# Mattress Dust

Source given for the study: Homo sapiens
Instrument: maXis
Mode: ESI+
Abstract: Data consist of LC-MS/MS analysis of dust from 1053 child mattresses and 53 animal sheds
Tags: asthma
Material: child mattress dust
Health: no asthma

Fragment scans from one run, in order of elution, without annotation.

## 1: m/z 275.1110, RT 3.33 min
S [above 40% of base peak] | 275.111
M [10-40%] | 217.106
W [below 10%] | 145.012, 218.112

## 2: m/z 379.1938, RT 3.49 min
S [above 40% of base peak] | 379.193
M [10-40%] | 199.134
W [below 10%] | 318.230, 331.220, 335.097

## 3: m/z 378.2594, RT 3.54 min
S [above 40% of base peak] | 199.134, 318.228
M [10-40%] | 200.137
W [below 10%] | 109.103, 119.089, 185.120, 319.230

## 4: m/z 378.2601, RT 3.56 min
S [above 40% of base peak] | 199.133
M [10-40%] | 200.137, 318.229
W [below 10%] | 109.102, 110.105, 155.107, 181.121, 185.117, 201.144, 319.230, 320.233

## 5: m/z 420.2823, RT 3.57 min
S [above 40% of base peak] | 181.124
M [10-40%] | 198.150, 241.154, 317.242, 360.249, 420.279
W [below 10%] | 109.099, 119.085, 137.098, 154.124, 155.109, 182.127, 224.128, 242.160, 301.189

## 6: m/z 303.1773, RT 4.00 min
S [above 40% of base peak] | 303.178
M [10-40%] | 215.128
W [below 10%] | 216.131

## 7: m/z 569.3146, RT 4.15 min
S [above 40% of base peak] | 569.314

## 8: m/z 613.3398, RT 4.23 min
S [above 40% of base peak] | 613.340

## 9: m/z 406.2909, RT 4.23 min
S [above 40% of base peak] | 227.164
M [10-40%] | 228.167, 346.258
W [below 10%] | 95.087, 347.264, 348.260

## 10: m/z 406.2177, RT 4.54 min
S [above 40% of base peak] | 404.206

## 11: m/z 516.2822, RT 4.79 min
S [above 40% of base peak] | 516.281
W [below 10%] | 144.079, 513.268

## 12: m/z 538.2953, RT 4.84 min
S [above 40% of base peak] | 538.295
W [below 10%] | 144.078, 166.096, 535.278, 535.781

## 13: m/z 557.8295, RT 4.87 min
S [above 40% of base peak] | 144.076, 188.102

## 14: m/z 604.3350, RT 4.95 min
S [above 40% of base peak] | 604.333
W [below 10%] | 177.109, 601.312, 601.816

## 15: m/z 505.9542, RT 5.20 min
S [above 40% of base peak] | 215.129
M [10-40%] | 216.132, 504.318
W [below 10%] | 107.086, 125.096, 133.087, 217.133

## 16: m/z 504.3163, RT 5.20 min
S [above 40% of base peak] | 215.129
M [10-40%] | 216.130, 504.317
W [below 10%] | 125.097, 153.094, 171.101, 177.114

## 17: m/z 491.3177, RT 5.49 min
S [above 40% of base peak] | 491.318
M [10-40%] | 199.134, 215.127
W [below 10%] | 185.118

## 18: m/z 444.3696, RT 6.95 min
S [above 40% of base peak] | 307.263, 444.367
M [10-40%] | 99.045, 308.266, 325.272
W [below 10%] | 95.087, 105.071, 107.086, 109.101, 113.059, 119.086, 121.102, 123.117, 133.102, 135.118, 137.132, 147.117, 149.133, 151.148, 153.091, 161.133, 163.148, 175.147, 245.225, 263.237, 264.240, 309.269, 326.275

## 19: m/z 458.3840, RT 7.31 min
S [above 40% of base peak] | 307.262, 458.383
M [10-40%] | 99.045, 263.237, 308.266, 325.273
W [below 10%] | 95.088, 107.088, 109.101, 119.085, 121.103, 123.118, 133.102, 135.115, 147.116, 149.130, 151.116, 161.133, 163.147, 175.146, 245.227, 246.230, 309.268, 321.279, 337.113, 355.124, 373.133, 391.152

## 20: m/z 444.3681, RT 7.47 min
S [above 40% of base peak] | 325.274, 444.366
M [10-40%] | 99.045, 183.138, 199.131, 326.277
W [below 10%] | 95.085, 109.102, 113.062, 121.103, 123.116, 125.061, 135.115, 137.132, 149.132, 155.145, 161.135, 167.142, 184.143, 200.135, 211.164, 245.227, 263.238, 264.249, 307.260, 309.279, 327.284, 375.174

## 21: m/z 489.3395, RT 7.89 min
S [above 40% of base peak] | 489.340
W [below 10%] | 419.174

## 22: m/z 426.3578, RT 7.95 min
S [above 40% of base peak] | 307.263
M [10-40%] | 308.266, 426.357
W [below 10%] | 95.086, 105.074, 107.086, 109.104, 119.092, 121.100, 123.120, 131.090, 135.121, 137.130, 149.135, 309.271

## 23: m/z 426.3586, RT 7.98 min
S [above 40% of base peak] | 307.263
M [10-40%] | 308.266, 426.357
W [below 10%] | 95.087, 99.045, 102.092, 107.087, 109.102, 121.102, 123.118, 131.089, 135.118, 137.133, 147.118, 149.096, 149.133, 151.149, 309.269

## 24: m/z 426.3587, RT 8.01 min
S [above 40% of base peak] | 307.263
M [10-40%] | 308.265, 426.357
W [below 10%] | 91.055, 95.087, 97.062, 99.045, 105.068, 107.087, 109.101, 113.058, 119.085, 121.104, 123.115, 127.077, 133.100, 135.118, 137.094, 137.133, 147.119, 151.111, 151.147, 163.150, 173.135, 175.144, 309.269, 401.167

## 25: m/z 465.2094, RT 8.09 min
S [above 40% of base peak] | 385.292
M [10-40%] | 383.156, 386.292, 419.177, 437.184
W [below 10%] | 247.101, 365.145, 384.164, 401.169, 460.168

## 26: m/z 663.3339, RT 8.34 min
S [above 40% of base peak] | 663.333
W [below 10%] | 543.382

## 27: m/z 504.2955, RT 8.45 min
S [above 40% of base peak] | 283.262
M [10-40%] | 284.265, 504.296
W [below 10%] | 102.093, 380.316, 435.150

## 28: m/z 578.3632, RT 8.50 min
S [above 40% of base peak] | 578.362
M [10-40%] | 177.111
W [below 10%] | 166.086, 575.358, 575.401

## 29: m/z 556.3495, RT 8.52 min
S [above 40% of base peak] | 556.350
M [10-40%] | 177.110, 215.126
W [below 10%] | 133.087, 269.245, 553.342, 553.833

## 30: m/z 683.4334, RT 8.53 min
S [above 40% of base peak] | 683.435

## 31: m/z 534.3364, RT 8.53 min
S [above 40% of base peak] | 534.337
W [below 10%] | 133.087, 177.111, 333.191

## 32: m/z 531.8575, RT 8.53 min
S [above 40% of base peak] | 133.089, 155.103, 177.111, 289.167, 333.193, 377.216, 419.222

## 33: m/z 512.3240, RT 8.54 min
S [above 40% of base peak] | 512.324
W [below 10%] | 133.088, 144.078, 177.111, 221.140, 289.162, 333.190, 377.218, 509.319, 509.814, 510.330

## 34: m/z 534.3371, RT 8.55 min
S [above 40% of base peak] | 534.337
W [below 10%] | 177.114, 289.165, 333.188, 531.344, 531.390, 531.825, 532.385

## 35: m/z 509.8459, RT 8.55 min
S [above 40% of base peak] | 507.330, 508.331
M [10-40%] | 133.086, 144.077, 177.114, 188.107, 221.137, 377.212
W [below 10%] | 166.091, 199.127, 289.167, 333.187, 397.179

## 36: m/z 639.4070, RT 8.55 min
S [above 40% of base peak] | 639.406

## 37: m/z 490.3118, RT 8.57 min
S [above 40% of base peak] | 490.311
W [below 10%] | 133.087, 177.114, 199.091, 289.163, 333.187, 377.214, 419.227, 437.236, 487.303, 487.362, 487.807, 488.312, 488.357

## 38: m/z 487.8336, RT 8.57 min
S [above 40% of base peak] | 144.080, 166.090, 177.112, 289.162, 333.191, 334.196, 375.197, 377.212, 378.219, 485.336
M [10-40%] | 117.095, 133.087, 287.148, 481.263

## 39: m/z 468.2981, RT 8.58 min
S [above 40% of base peak] | 468.299
W [below 10%] | 133.086, 144.078, 166.090, 177.111, 233.073, 289.160, 333.190, 377.211, 385.174, 465.290, 465.793, 466.288

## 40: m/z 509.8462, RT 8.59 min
S [above 40% of base peak] | 507.329
M [10-40%] | 508.334
W [below 10%] | 177.111, 415.172, 421.219, 433.186, 434.199

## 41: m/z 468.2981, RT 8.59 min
S [above 40% of base peak] | 468.298
W [below 10%] | 133.087, 144.078, 177.114, 188.100, 289.160, 375.199, 377.214, 385.182, 399.274, 419.224, 465.288, 465.791, 466.290

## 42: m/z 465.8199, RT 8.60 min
S [above 40% of base peak] | 463.302
M [10-40%] | 133.088, 333.192, 464.306
W [below 10%] | 144.077, 177.113, 221.139, 251.076, 337.165, 377.205, 399.264, 419.223, 437.236

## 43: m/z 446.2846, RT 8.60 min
S [above 40% of base peak] | 446.285
M [10-40%] | 283.263
W [below 10%] | 144.076, 177.113, 284.262, 289.158, 333.186, 377.215, 437.240, 443.270, 443.332, 443.783

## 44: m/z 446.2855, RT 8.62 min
S [above 40% of base peak] | 446.285
M [10-40%] | 283.263
W [below 10%] | 133.090, 177.110, 333.185, 437.230, 438.238, 443.269, 443.783, 444.339

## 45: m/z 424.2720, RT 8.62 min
S [above 40% of base peak] | 309.279, 424.270
M [10-40%] | 385.178, 421.263, 422.262
W [below 10%] | 310.289, 324.315

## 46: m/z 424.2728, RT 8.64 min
S [above 40% of base peak] | 324.326
M [10-40%] | 309.280, 424.271
W [below 10%] | 310.279, 325.323, 371.220, 385.177, 422.267

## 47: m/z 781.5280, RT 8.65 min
S [above 40% of base peak] | 781.529

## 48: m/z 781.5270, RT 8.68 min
S [above 40% of base peak] | 781.528

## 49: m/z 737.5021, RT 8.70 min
S [above 40% of base peak] | 737.501

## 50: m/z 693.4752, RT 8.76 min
S [above 40% of base peak] | 693.475

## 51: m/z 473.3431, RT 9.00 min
S [above 40% of base peak] | 473.345
W [below 10%] | 133.087
